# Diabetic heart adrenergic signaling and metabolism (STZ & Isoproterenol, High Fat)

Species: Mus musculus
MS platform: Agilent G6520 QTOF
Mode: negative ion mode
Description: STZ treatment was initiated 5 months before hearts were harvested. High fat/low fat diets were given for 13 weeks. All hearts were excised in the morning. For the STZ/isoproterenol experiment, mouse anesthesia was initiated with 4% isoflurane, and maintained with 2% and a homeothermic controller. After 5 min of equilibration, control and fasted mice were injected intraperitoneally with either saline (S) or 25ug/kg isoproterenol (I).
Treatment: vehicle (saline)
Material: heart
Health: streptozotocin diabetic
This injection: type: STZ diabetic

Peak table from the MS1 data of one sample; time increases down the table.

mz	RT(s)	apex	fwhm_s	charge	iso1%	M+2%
487.263	103	1.4e3	6	-	-	-
286.900	103	1.4e3	9	-	-	-
276.042	103	1.1e3	5	-	-	-
160.834	103	9.3e2	15	-	-	-
489.257	103	8.2e2	9	-	-	-
232.916	104	3.3e3	8	-	-	-
327.011	104	1.7e3	7	-	-	-
208.926	104	1.2e3	9	-	-	-
472.232	104	8.4e2	7	-	-	-
188.931	104	2.0e3	15	-	-	-
258.913	104	9.8e2	10	-	-	-
180.921	104	9.1e2	13	-	-	-
198.947	104	8.4e2	45	-	-	-
355.100	105	1.4e3	23	-	-	-
199.797	105	9.6e2	8	-	-	-
141.011	106	2.9e3	15	-	-	-
197.800	106	1.9e3	18	-	-	-
789.517	106	1.2e3	10	-	-	-
195.803	107	1.6e3	18	-	-	-
519.244	107	1.6e3	4	-	-	-
116.960	107	1.5e3	24	-	-	-
774.514	107	8.2e2	13	-	-	-
573.297	108	2.3e3	20	-	-	-
547.279	109	2.5e3	36	-	-	-
467.206	109	1.8e3	9	-	-	-
701.478	109	1.6e3	6	1	52	-
603.942	109	1.6e3	38	-	-	-
471.227	109	1.0e3	11	-	-	-
873.555	109	8.5e2	6	-	-	-
813.502	109	8.3e2	9	-	-	-
517.209	110	2.8e3	19	-	-	-
601.311	110	1.7e3	22	-	-	-
491.217	110	1.6e3	18	-	-	-
535.212	110	1.4e3	5	-	-	-
487.266	110	1.1e3	10	-	-	-
603.493	111	4.6e3	16	1	35	-
469.218	111	1.7e3	5	-	-	-
828.968	111	1.1e3	44	-	-	-
488.262	111	9.8e2	5	-	-	-
536.246	111	8.6e2	9	-	-	-
668.555	111	8.3e2	10	-	-	-
492.229	111	8.2e2	9	-	-	-
553.190	112	2.1e3	19	-	-	-
621.301	112	1.9e3	16	1	58	80
515.223	112	1.6e3	17	-	-	-
545.269	112	1.6e3	23	-	-	-
789.526	112	1.3e3	24	-	-	-
541.203	112	1.2e3	9	-	-	-
693.953	112	1.1e3	37	-	-	-
506.292	112	1.1e3	10	-	-	-
458.222	112	1.0e3	12	-	-	-
562.274	112	9.0e2	9	-	-	-
507.237	113	3.8e3	17	-	-	-
508.245	113	3.3e3	17	-	-	-
483.236	113	2.9e3	12	1	37	-
459.240	113	2.5e3	18	-	-	-
495.212	113	2.2e3	10	-	-	-
591.307	113	2.1e3	41	1	57	-
494.303	113	2.1e3	13	-	-	-
410.224	113	2.1e3	15	-	-	-
583.341	113	2.0e3	7	-	-	-
593.321	113	1.9e3	18	-	-	-
624.305	113	1.2e3	8	-	-	-
762.497	113	9.2e2	14	-	-	-
574.298	114	2.1e3	21	-	-	-
549.286	114	2.1e3	20	-	-	-
431.204	114	2.0e3	13	-	-	-
60.015	114	1.6e3	15	-	-	-
568.321	114	1.4e3	19	-	-	-
1048.539	114	1.3e3	14	1	63	-
314.090	114	1.3e3	6	-	-	-
60.991	114	1.2e3	21	-	-	-
503.278	114	1.1e3	10	-	-	-
597.286	114	1.0e3	7	-	-	-
663.282	114	1.0e3	7	-	-	-
763.503	114	1.0e3	11	-	-	-
594.315	114	9.1e2	10	-	-	-
705.970	114	9.0e2	26	-	-	-
516.271	114	8.9e2	8	-	-	-
635.191	114	8.3e2	11	-	-	-
431.285	114	8.1e2	6	-	-	-
1062.552	114	8.1e2	7	-	-	-
775.526	114	8.0e2	10	-	-	-
435.241	115	4.6e3	18	1	36	-
457.224	115	3.5e3	20	1	31	-
441.255	115	3.3e3	6	-	-	-
528.292	115	2.8e3	19	-	-	-
581.942	115	2.8e3	19	-	-	-
540.320	115	2.4e3	14	-	-	-
411.256	115	2.0e3	16	-	-	-
596.284	115	1.9e3	18	1	63	-
550.296	115	1.9e3	20	-	-	-
519.255	115	1.8e3	21	-	-	-
511.204	115	1.6e3	13	-	-	-
508.317	115	1.6e3	16	-	-	-
565.193	115	1.5e3	18	-	-	-
560.312	115	1.5e3	16	-	-	-
846.555	115	1.4e3	9	-	-	-
548.281	115	1.2e3	20	-	-	-
658.549	115	1.1e3	9	-	-	-
527.289	115	1.0e3	11	-	-	-
395.245	115	1.0e3	13	-	-	-
118.899	115	9.7e2	13	-	-	-
406.238	115	9.2e2	10	-	-	-
767.511	115	9.1e2	4	-	-	-
449.267	115	9.1e2	12	-	-	-
217.107	115	8.6e2	8	-	-	-
192.060	115	8.0e2	12	-	-	-
584.340	116	2.8e3	17	-	-	-
152.989	116	2.4e3	19	-	-	-
453.284	116	2.1e3	14	1	41	-
403.280	116	2.0e3	8	-	-	-
493.207	116	2.0e3	15	-	-	-
267.196	116	1.4e3	6	-	-	-
538.313	116	1.4e3	13	-	-	-
564.296	116	1.3e3	20	-	-	-
342.206	116	1.1e3	9	-	-	-
594.325	116	1.1e3	18	-	-	-
562.285	116	9.9e2	7	-	-	-
475.265	116	9.9e2	9	-	-	-
588.278	116	9.4e2	6	-	-	-
242.169	117	3.0e3	15	-	-	-
269.235	117	2.5e3	8	-	-	-
297.235	117	2.3e3	9	-	-	-
157.116	117	2.0e3	14	-	-	-
298.260	117	1.8e3	6	-	-	-
112.046	117	1.7e3	21	-	-	-
521.261	117	1.7e3	10	-	-	-
323.189	117	1.5e3	15	-	-	-
345.260	117	1.5e3	5	-	-	-
501.286	117	1.2e3	12	-	-	-
455.299	117	1.1e3	8	-	-	-
502.281	117	1.1e3	10	-	-	-
296.244	117	1.0e3	7	-	-	-
976.541	117	9.8e2	13	-	-	-
357.920	117	9.5e2	18	-	-	-
846.642	117	8.8e2	6	-	-	-
816.531	117	8.8e2	17	-	-	-
764.510	117	8.2e2	14	-	-	-
607.328	117	8.2e2	11	-	-	-
504.293	118	3.8e3	20	-	-	-
168.060	118	2.9e3	23	-	-	-
644.576	118	2.6e3	15	1	46	-
459.248	118	2.4e3	6	-	-	-
894.588	118	2.2e3	22	1	52	-
725.513	118	2.0e3	22	-	-	-
322.267	118	1.4e3	8	-	-	-
513.309	118	1.4e3	5	-	-	-
308.273	118	1.3e3	8	-	-	-
612.293	118	1.3e3	8	-	-	-
518.272	118	1.3e3	10	-	-	-
429.285	118	1.3e3	15	-	-	-
822.593	118	1.2e3	5	-	-	-
871.591	118	1.1e3	19	-	-	-
469.929	118	9.6e2	11	-	-	-
675.490	118	9.2e2	5	-	-	-
539.332	119	3.5e3	14	-	-	-
551.313	119	3.2e3	10	-	-	-
788.518	119	2.8e3	28	-	-	-
239.229	119	2.2e3	16	-	-	-
419.268	119	2.1e3	10	-	-	-
326.295	119	2.1e3	16	-	-	-
870.574	119	1.8e3	21	1	67	-
509.260	119	1.6e3	7	-	-	-
616.546	119	1.5e3	15	-	-	-
892.581	119	1.4e3	18	-	-	-
447.183	119	1.3e3	7	-	-	-
377.248	119	1.2e3	15	-	-	-
1169.602	119	1.0e3	16	1	93	-
661.246	119	8.5e2	17	-	-	-
341.203	120	3.8e3	14	-	-	-
402.265	120	3.8e3	12	-	-	-
418.270	120	3.1e3	10	-	-	-
541.342	120	2.3e3	14	-	-	-
144.040	120	1.9e3	26	-	-	-
479.178	120	1.4e3	8	-	-	-
251.191	120	1.3e3	17	-	-	-
146.077	120	1.2e3	19	-	-	-
632.565	120	9.7e2	6	-	-	-
350.293	120	9.0e2	12	-	-	-
707.553	120	9.0e2	5	-	-	-
170.020	120	8.7e2	10	-	-	-
384.242	120	8.7e2	7	-	-	-
706.491	120	8.4e2	6	-	-	-
337.314	121	4.2e3	14	-	-	-
287.151	121	3.5e3	23	1	20	-
652.542	121	3.1e3	8	-	-	-
441.263	121	2.6e3	7	-	-	-
343.216	121	2.4e3	14	-	-	-
289.131	121	2.0e3	24	-	-	-
313.243	121	1.7e3	14	-	-	-
394.254	121	1.6e3	17	-	-	-
518.294	121	1.4e3	6	-	-	-
399.259	121	1.4e3	16	-	-	-
649.613	121	1.0e3	22	-	-	-
324.279	121	9.8e2	9	-	-	-
869.562	121	9.3e2	9	-	-	-
614.284	121	8.8e2	17	-	-	-
430.288	121	8.3e2	17	-	-	-
265.102	122	2.1e3	22	-	-	-
